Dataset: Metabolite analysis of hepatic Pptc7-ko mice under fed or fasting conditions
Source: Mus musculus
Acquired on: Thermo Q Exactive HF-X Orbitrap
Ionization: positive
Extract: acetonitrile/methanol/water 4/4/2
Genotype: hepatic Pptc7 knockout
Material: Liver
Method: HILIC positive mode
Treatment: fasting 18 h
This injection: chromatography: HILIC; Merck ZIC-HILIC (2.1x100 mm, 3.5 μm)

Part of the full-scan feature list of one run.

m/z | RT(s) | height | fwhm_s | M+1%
77.0388 | 232 | 2.9e5 | 5 | -
119.0602 | 233 | 1.6e6 | 3 | 11
271.0919 | 233 | 1.2e6 | 22 | -
118.0652 | 233 | 1.1e6 | 13 | -
439.3602 | 233 | 2.8e5 | 11 | -
123.0553 | 234 | 2.1e6 | 4 | -
242.2838 | 234 | 4.5e5 | 18 | -
198.0429 | 234 | 3.3e5 | 31 | -
123.9407 | 235 | 1.8e6 | 159 | -
81.0452 | 235 | 1.4e6 | 3 | -
195.0912 | 235 | 1.3e6 | 13 | 18
113.0711 | 235 | 7.5e5 | 8 | -
211.1099 | 235 | 5.5e5 | 11 | -
77.0389 | 235 | 3.8e5 | 8 | -
414.3573 | 235 | 3.3e5 | 7 | -
198.1964 | 235 | 3.1e5 | 11 | -
211.3634 | 235 | 1.0e6 | 3 | -
212.8766 | 235 | 1.0e6 | 3 | -
438.3570 | 235 | 8.9e5 | 9 | -
626.3212 | 235 | 8.6e5 | 13 | -
226.0967 | 235 | 6.2e5 | 13 | -
341.3522 | 235 | 3.3e5 | 16 | -
119.0602 | 236 | 1.9e6 | 4 | -
112.0871 | 236 | 1.7e6 | 39 | -
94.0654 | 236 | 1.0e6 | 11 | -
147.0762 | 237 | 3.2e5 | 18 | -
293.8952 | 238 | 3.9e5 | 87 | -
137.0456 | 239 | 1.7e6 | 24 | -
538.2802 | 239 | 1.2e6 | 81 | 35
412.3413 | 239 | 9.0e5 | 7 | 27
214.1183 | 239 | 6.6e5 | 14 | -
446.3984 | 239 | 6.4e5 | 13 | 34
402.3568 | 239 | 5.7e5 | 7 | -
627.3252 | 239 | 4.4e5 | 10 | -
212.3179 | 239 | 1.7e6 | 6 | 12
104.1072 | 239 | 1.5e6 | 11 | -
183.1852 | 239 | 1.2e6 | 10 | 11
211.9158 | 239 | 1.2e6 | 6 | 15
587.3694 | 239 | 1.0e6 | 16 | 37
410.3255 | 239 | 6.3e5 | 8 | 35
234.0766 | 239 | 4.3e5 | 211 | -
211.9217 | 239 | 4.1e5 | 4 | -
171.1853 | 240 | 8.5e5 | 10 | 17
148.9931 | 241 | 2.0e6 | 282 | -
232.1183 | 241 | 6.6e5 | 8 | -
913.5272 | 241 | 3.3e5 | 64 | -
384.3100 | 242 | 1.7e6 | 9 | 22
386.3258 | 242 | 6.7e5 | 10 | 28
408.3098 | 242 | 3.5e5 | 8 | -
81.0452 | 242 | 1.4e6 | 12 | -
631.1221 | 243 | 6.7e5 | 11 | 27
153.0404 | 244 | 1.8e6 | 24 | -
382.2944 | 244 | 6.6e5 | 8 | 30
175.0224 | 244 | 4.1e5 | 25 | -
150.0758 | 244 | 3.8e5 | 20 | -
214.2524 | 245 | 2.4e6 | 11 | 16
158.1173 | 246 | 3.0e5 | 34 | -
98.0716 | 246 | 1.1e6 | 5 | -
113.0711 | 246 | 7.5e5 | 24 | -
727.4644 | 246 | 3.5e5 | 61 | -
369.1602 | 247 | 5.8e5 | 56 | 20
129.0770 | 247 | 4.8e5 | 42 | -
296.1393 | 247 | 3.0e5 | 8 | -
126.0661 | 247 | 5.5e5 | 18 | -
111.0555 | 247 | 4.2e5 | 147 | -
272.1850 | 249 | 1.2e6 | 13 | 17
120.9663 | 250 | 7.6e5 | 76 | -
358.2945 | 250 | 5.7e5 | 9 | 23
356.2787 | 251 | 1.2e6 | 9 | 22
354.1897 | 254 | 1.0e6 | 52 | -
438.1960 | 254 | 3.7e5 | 102 | -
432.3829 | 255 | 4.8e5 | 16 | -
368.3517 | 255 | 4.0e5 | 8 | -
186.1849 | 255 | 3.8e5 | 12 | -
186.2213 | 255 | 4.6e5 | 13 | -
892.6928 | 255 | 3.3e5 | 22 | 52
95.0607 | 258 | 3.2e5 | 355 | -
216.2318 | 258 | 2.8e5 | 18 | -
330.2631 | 258 | 4.1e5 | 11 | -
226.0817 | 258 | 3.5e5 | 26 | -
118.0863 | 259 | 6.4e5 | 179 | -
248.1675 | 260 | 1.6e6 | 10 | -
328.2475 | 260 | 1.1e6 | 10 | 19
263.1097 | 260 | 2.8e5 | 28 | -
342.3360 | 261 | 3.7e5 | 11 | 23
201.1958 | 265 | 4.7e5 | 15 | -
774.5319 | 266 | 8.4e5 | 47 | -
375.1680 | 266 | 6.6e5 | 62 | -
560.2619 | 266 | 6.6e5 | 76 | -
285.1989 | 266 | 3.9e5 | 53 | -
480.2771 | 267 | 1.5e6 | 79 | 29
300.2891 | 267 | 1.4e6 | 8 | 18
516.2982 | 267 | 5.7e5 | 56 | 30
993.6496 | 267 | 2.8e5 | 31 | -
149.0183 | 267 | 6.6e5 | 58 | -
217.1907 | 267 | 4.5e5 | 12 | -
192.1492 | 267 | 3.8e5 | 9 | -
112.0871 | 269 | 2.3e6 | 58 | -
104.1073 | 269 | 1.6e6 | 36 | -
157.1697 | 269 | 1.1e6 | 9 | 11
74.0970 | 270 | 9.4e5 | 64 | -
164.0564 | 270 | 8.1e5 | 27 | -
228.2318 | 270 | 5.9e5 | 12 | 13
228.2682 | 271 | 5.0e5 | 10 | 18
81.0452 | 272 | 9.7e5 | 5 | -
182.1901 | 273 | 7.3e5 | 10 | 12
130.0618 | 274 | 7.3e5 | 3 | -
130.2551 | 274 | 7.3e5 | 4 | -
130.5233 | 276 | 3.9e5 | 7 | -
129.7960 | 277 | 3.8e5 | 9 | -
131.1564 | 278 | 9.8e5 | 12 | 13
74.0970 | 278 | 1.1e6 | 9 | -
505.4103 | 279 | 1.5e6 | 12 | 36
544.3623 | 279 | 5.3e5 | 8 | 50
81.0452 | 280 | 1.5e6 | 3 | -
98.0716 | 280 | 1.2e6 | 3 | -
170.1648 | 280 | 4.3e5 | 11 | -
104.1072 | 280 | 1.3e6 | 5 | -
216.1413 | 281 | 2.9e5 | 9 | -
202.2161 | 282 | 6.7e5 | 99 | -
126.8953 | 282 | 4.1e5 | 22 | -
200.2369 | 282 | 2.5e6 | 9 | 14
289.2479 | 282 | 5.0e5 | 10 | -
86.0969 | 283 | 1.6e6 | 161 | -
216.1954 | 283 | 3.9e5 | 13 | -
165.9236 | 284 | 3.7e5 | 20 | -
282.2785 | 284 | 6.7e5 | 13 | 21
167.9216 | 284 | 3.7e5 | 21 | -
124.8974 | 285 | 4.2e5 | 20 | -
270.3150 | 288 | 4.1e5 | 15 | -
175.1261 | 294 | 7.2e5 | 12 | 9
286.3099 | 295 | 8.7e5 | 14 | 20
172.2057 | 298 | 5.4e5 | 8 | -
242.2838 | 298 | 3.8e5 | 13 | -
123.0553 | 300 | 2.3e6 | 144 | -
275.2770 | 300 | 1.3e6 | 24 | -
189.1595 | 300 | 6.8e5 | 16 | 12
166.0972 | 300 | 4.6e5 | 121 | -
143.0813 | 300 | 3.4e5 | 152 | -
333.2895 | 300 | 2.9e5 | 8 | -
81.0452 | 301 | 9.5e5 | 5 | -
798.5058 | 303 | 6.4e5 | 144 | 54
119.0856 | 303 | 4.3e5 | 181 | -
155.1540 | 306 | 2.3e6 | 17 | 10
316.2841 | 306 | 1.4e6 | 12 | 22
227.9699 | 306 | 7.0e5 | 41 | -
196.0635 | 306 | 2.8e5 | 22 | -
777.5144 | 308 | 2.9e5 | 110 | -
298.1140 | 311 | 5.3e5 | 26 | -
530.4681 | 311 | 4.5e5 | 10 | -
190.0142 | 311 | 3.5e5 | 35 | -
211.9960 | 312 | 2.0e6 | 43 | -
246.2423 | 312 | 1.9e6 | 20 | -
166.0721 | 312 | 3.0e5 | 22 | -
247.2457 | 315 | 3.2e5 | 13 | -
528.4517 | 316 | 2.9e6 | 12 | 40
253.0225 | 316 | 3.3e5 | 41 | -
305.2251 | 316 | 3.2e5 | 10 | -
296.9734 | 319 | 4.3e5 | 35 | -
892.6927 | 320 | 2.2e6 | 10 | 66
317.1887 | 324 | 2.0e6 | 62 | 16
364.2838 | 324 | 6.1e5 | 18 | 26
339.1706 | 324 | 4.7e5 | 22 | -
186.2213 | 325 | 6.6e5 | 13 | -
88.0761 | 327 | 8.6e5 | 142 | -
106.0865 | 328 | 3.2e5 | 47 | -
514.4361 | 328 | 5.8e5 | 12 | 40
97.0764 | 333 | 7.6e5 | 173 | -
107.9670 | 340 | 1.8e6 | 123 | -
864.6614 | 341 | 7.1e5 | 10 | 57
84.0812 | 341 | 5.3e5 | 83 | -
198.0791 | 341 | 4.0e5 | 17 | -
488.4203 | 345 | 8.3e5 | 12 | 36
776.5110 | 345 | 4.8e5 | 70 | -
694.4947 | 346 | 1.1e6 | 88 | -
228.0974 | 346 | 6.9e5 | 23 | -
890.5414 | 346 | 3.6e5 | 20 | 70
500.4202 | 346 | 3.3e5 | 12 | -
750.5180 | 346 | 3.0e5 | 66 | -
250.0793 | 348 | 3.9e5 | 20 | -
446.2529 | 354 | 3.3e5 | 109 | -
446.3986 | 357 | 3.0e5 | 18 | 32
289.2481 | 358 | 1.5e6 | 14 | -
695.4981 | 358 | 5.1e5 | 75 | -
775.5357 | 358 | 3.9e5 | 84 | -
200.1642 | 359 | 4.0e5 | 14 | -
374.3622 | 363 | 8.4e5 | 14 | 25
709.5139 | 363 | 6.7e5 | 104 | -
498.2874 | 363 | 5.0e5 | 55 | -
666.4621 | 363 | 4.4e5 | 141 | -
539.2833 | 363 | 3.2e5 | 63 | -
474.4048 | 366 | 5.3e5 | 15 | 37
462.2661 | 367 | 6.8e5 | 67 | -
533.3247 | 367 | 7.1e5 | 56 | -
98.0716 | 369 | 6.8e5 | 7 | -
360.3466 | 369 | 4.6e5 | 16 | 24
166.0972 | 369 | 4.5e5 | 12 | -
836.6332 | 374 | 4.1e5 | 13 | 62
81.0452 | 375 | 1.1e6 | 3 | -
682.4853 | 376 | 3.3e5 | 111 | -
138.1024 | 377 | 6.5e5 | 73 | -
482.4045 | 378 | 4.2e5 | 174 | -
607.3902 | 379 | 5.4e5 | 119 | -
346.3308 | 379 | 2.6e6 | 14 | -
177.1383 | 379 | 8.2e5 | 67 | -
748.5261 | 379 | 7.6e5 | 25 | 52
415.2104 | 382 | 2.6e6 | 182 | -
680.4790 | 382 | 2.4e6 | 163 | 49
194.1536 | 382 | 8.4e5 | 15 | -
347.3342 | 382 | 5.4e5 | 14 | -
448.4141 | 382 | 3.5e5 | 11 | -
171.1489 | 383 | 1.2e6 | 28 | 11
724.5268 | 383 | 8.3e5 | 20 | 57
123.0552 | 383 | 2.1e6 | 4 | -
432.2373 | 383 | 8.5e5 | 186 | -
81.0452 | 384 | 1.2e6 | 8 | -
113.0710 | 384 | 5.5e5 | 11 | -
142.1224 | 384 | 4.8e5 | 273 | -
432.3828 | 385 | 5.5e5 | 18 | -
86.0969 | 386 | 2.5e6 | 112 | -
104.1073 | 386 | 2.0e6 | 107 | -
139.9145 | 386 | 1.9e6 | 180 | -
141.9126 | 386 | 3.4e5 | 266 | -
148.0602 | 387 | 7.9e5 | 202 | -
144.0765 | 387 | 3.2e5 | 14 | -
189.1676 | 388 | 3.0e5 | 21 | -
332.3153 | 388 | 2.6e6 | 11 | 19
123.0553 | 388 | 1.9e6 | 11 | -
812.5176 | 388 | 1.9e6 | 21 | 46
814.5335 | 388 | 1.6e6 | 20 | 52
649.5178 | 388 | 4.5e5 | 17 | 47
102.0916 | 389 | 1.9e6 | 29 | -
188.1642 | 390 | 2.7e6 | 23 | -
651.5339 | 392 | 4.4e5 | 19 | 40
202.3663 | 392 | 4.1e5 | 12 | -
167.1289 | 392 | 3.3e5 | 67 | -
201.9913 | 392 | 3.3e5 | 16 | -
788.5178 | 392 | 2.4e6 | 25 | 44
472.3891 | 392 | 8.5e5 | 11 | 32
810.5016 | 392 | 3.5e5 | 29 | -
816.5432 | 392 | 3.0e5 | 16 | -
828.4925 | 392 | 2.8e5 | 19 | -
303.1730 | 393 | 4.1e5 | 13 | -
512.4149 | 393 | 3.0e5 | 48 | -
699.6141 | 393 | 3.3e5 | 10 | -
98.0716 | 394 | 1.1e6 | 2 | -
113.0711 | 394 | 6.4e5 | 5 | -
345.2199 | 395 | 6.9e5 | 8 | -
625.5170 | 395 | 5.0e5 | 19 | -
795.5665 | 395 | 3.2e5 | 26 | -
162.1486 | 397 | 1.4e6 | 18 | 12
270.2422 | 397 | 4.6e5 | 172 | -
104.1072 | 397 | 2.2e6 | 9 | -
156.0839 | 397 | 3.5e5 | 22 | -
123.0552 | 398 | 1.8e6 | 4 | -
210.0790 | 398 | 3.0e5 | 21 | -
787.5060 | 400 | 3.1e6 | 14 | -
623.5022 | 400 | 2.1e6 | 13 | 46
802.4761 | 400 | 1.1e6 | 14 | 50
100.0508 | 400 | 4.4e5 | 17 | -
284.0983 | 401 | 6.7e5 | 32 | -
362.3256 | 402 | 2.0e6 | 9 | 22
708.5105 | 402 | 1.3e6 | 26 | -
599.5024 | 402 | 1.2e6 | 12 | 45
808.4842 | 402 | 9.6e5 | 9 | 44
778.4782 | 402 | 3.9e5 | 7 | 38
784.4883 | 403 | 6.4e5 | 12 | 62
86.0968 | 403 | 2.4e6 | 7 | -
123.9407 | 403 | 1.5e6 | 16 | -
434.3985 | 403 | 4.7e5 | 9 | 29
205.9434 | 403 | 3.8e5 | 108 | -
79.9902 | 404 | 2.3e6 | 23 | -
254.1171 | 404 | 3.4e5 | 14 | -
81.0452 | 404 | 1.5e6 | 2 | -
98.0716 | 404 | 1.0e6 | 3 | -
258.1081 | 405 | 2.8e5 | 16 | -
123.0553 | 406 | 1.7e6 | 6 | -
460.2683 | 406 | 5.2e5 | 98 | -
330.3359 | 406 | 6.2e5 | 44 | -
111.0918 | 407 | 1.3e6 | 32 | 8
601.5181 | 407 | 9.6e5 | 9 | 50
702.4118 | 407 | 7.1e5 | 128 | -
126.0661 | 408 | 3.7e5 | 17 | -
147.0915 | 408 | 3.4e5 | 9 | -
446.3734 | 408 | 2.5e6 | 7 | 30
360.3615 | 408 | 3.6e5 | 19 | -
189.9696 | 408 | 2.8e5 | 37 | -
332.3304 | 409 | 3.0e6 | 26 | 25
98.0716 | 409 | 9.3e5 | 6 | -
212.0948 | 410 | 1.2e6 | 179 | 9
139.1309 | 410 | 6.8e5 | 51 | -
736.4877 | 410 | 6.5e5 | 12 | -
136.1119 | 410 | 4.1e5 | 19 | -
460.3909 | 410 | 4.0e5 | 8 | -
603.5335 | 411 | 8.5e5 | 8 | 38
139.1227 | 412 | 3.2e5 | 138 | -
714.5055 | 413 | 2.7e6 | 8 | 43
575.5026 | 413 | 1.9e6 | 7 | 44
123.9407 | 413 | 1.4e6 | 12 | -
120.9663 | 413 | 1.1e6 | 128 | -
305.3026 | 413 | 9.6e5 | 27 | -
272.2942 | 413 | 6.5e5 | 27 | -
180.0322 | 413 | 4.8e5 | 18 | -
270.3150 | 413 | 4.3e5 | 24 | -
737.4919 | 413 | 3.0e5 | 9 | -
432.2735 | 413 | 2.4e6 | 7 | 30
327.2999 | 413 | 1.2e6 | 8 | 19
760.4874 | 413 | 8.3e5 | 8 | 52
334.2944 | 413 | 6.1e5 | 7 | -
754.4772 | 413 | 6.0e5 | 6 | 42
218.9428 | 413 | 4.1e5 | 29 | -
277.9215 | 413 | 3.0e5 | 8 | -
107.9670 | 414 | 2.0e6 | 13 | -
123.0553 | 414 | 1.6e6 | 15 | -
701.4083 | 414 | 1.5e6 | 186 | -
106.0459 | 414 | 6.1e5 | 232 | -
473.2641 | 414 | 4.1e5 | 22 | 35
257.0739 | 414 | 3.9e5 | 14 | -
482.3234 | 414 | 3.6e5 | 13 | -
412.3413 | 414 | 3.5e5 | 8 | -
560.2619 | 414 | 2.9e5 | 7 | -
281.1854 | 415 | 1.0e6 | 7 | 15
192.9441 | 415 | 3.9e5 | 18 | -
259.2821 | 415 | 3.5e5 | 26 | -
214.2525 | 415 | 3.2e5 | 33 | -
144.1381 | 416 | 3.4e5 | 17 | -
170.0921 | 416 | 3.2e5 | 35 | -
722.5083 | 416 | 9.5e5 | 29 | -
480.2771 | 416 | 6.9e5 | 9 | 27
892.6928 | 416 | 6.4e5 | 21 | -
384.3097 | 416 | 4.2e5 | 9 | -
390.3570 | 416 | 3.1e5 | 16 | -
690.5060 | 416 | 3.0e5 | 8 | -
206.0771 | 416 | 2.8e5 | 20 | -
244.2631 | 417 | 2.1e6 | 36 | -
356.2787 | 417 | 2.0e6 | 13 | 25
865.5270 | 417 | 1.3e6 | 10 | 57
889.5267 | 417 | 7.7e5 | 10 | 50
538.2800 | 417 | 6.9e5 | 10 | 30
376.0468 | 417 | 4.6e5 | 7 | -
314.2876 | 417 | 4.2e5 | 20 | -
750.5196 | 417 | 2.9e5 | 19 | -
238.1433 | 417 | 2.8e5 | 11 | -
231.1699 | 417 | 6.6e5 | 27 | -
358.2946 | 417 | 3.7e5 | 6 | -
138.0548 | 418 | 1.2e6 | 16 | -
158.1537 | 418 | 9.5e5 | 10 | -
265.1541 | 418 | 6.4e5 | 16 | -
526.2919 | 418 | 4.9e5 | 13 | -
721.5057 | 419 | 2.0e6 | 28 | -
313.2842 | 419 | 2.0e6 | 18 | -
102.1280 | 419 | 2.0e6 | 6 | -
115.1231 | 419 | 1.5e6 | 15 | -
913.5274 | 419 | 1.2e6 | 10 | -
238.1045 | 419 | 7.2e5 | 18 | -
124.1120 | 419 | 7.2e5 | 21 | -
343.2948 | 419 | 6.5e5 | 5 | -
432.3577 | 419 | 4.2e5 | 7 | -
111.5193 | 419 | 3.8e5 | 27 | -
165.1384 | 419 | 3.8e5 | 15 | -
502.2925 | 419 | 3.7e5 | 11 | -
102.0341 | 419 | 3.0e5 | 18 | -
953.5154 | 419 | 2.9e5 | 8 | 82
332.0957 | 419 | 2.0e6 | 7 | 14
286.3098 | 419 | 1.1e6 | 29 | 21
239.1055 | 419 | 7.4e5 | 11 | -
559.1501 | 419 | 6.7e5 | 6 | 28
216.1227 | 419 | 5.3e5 | 21 | -
462.3934 | 419 | 4.7e5 | 8 | -
805.0509 | 419 | 4.7e5 | 8 | -
148.0424 | 419 | 4.3e5 | 16 | -
245.2664 | 419 | 3.7e5 | 29 | -
657.5666 | 419 | 3.7e5 | 7 | 64
891.5409 | 419 | 3.6e5 | 9 | -
257.3027 | 419 | 3.4e5 | 14 | -
123.1168 | 419 | 3.3e5 | 7 | -
159.0274 | 419 | 2.9e5 | 6 | -
881.5026 | 419 | 2.8e5 | 11 | -
246.2423 | 420 | 1.4e6 | 15 | -
537.1674 | 420 | 5.0e5 | 8 | -
454.2918 | 420 | 4.8e5 | 22 | -
346.2370 | 420 | 3.8e5 | 8 | -
113.1074 | 420 | 3.8e5 | 42 | -
925.5152 | 420 | 3.2e5 | 6 | -
312.3254 | 420 | 3.1e5 | 8 | -
463.3965 | 420 | 2.9e5 | 4 | -
196.1805 | 420 | 1.2e6 | 9 | -
914.5318 | 420 | 6.2e5 | 10 | -
931.5268 | 420 | 6.2e5 | 5 | 50
836.5461 | 420 | 5.8e5 | 13 | 47
893.6962 | 420 | 4.9e5 | 23 | -
284.9717 | 420 | 4.9e5 | 24 | -
651.5325 | 420 | 3.6e5 | 4 | -
907.5248 | 420 | 2.9e5 | 5 | -
854.5653 | 421 | 2.8e6 | 7 | 62
909.5441 | 421 | 2.7e6 | 8 | 57
256.2993 | 421 | 1.6e6 | 18 | -
270.0909 | 421 | 1.4e6 | 8 | -
884.5431 | 421 | 8.0e5 | 3 | 73
872.5568 | 421 | 7.2e5 | 7 | -
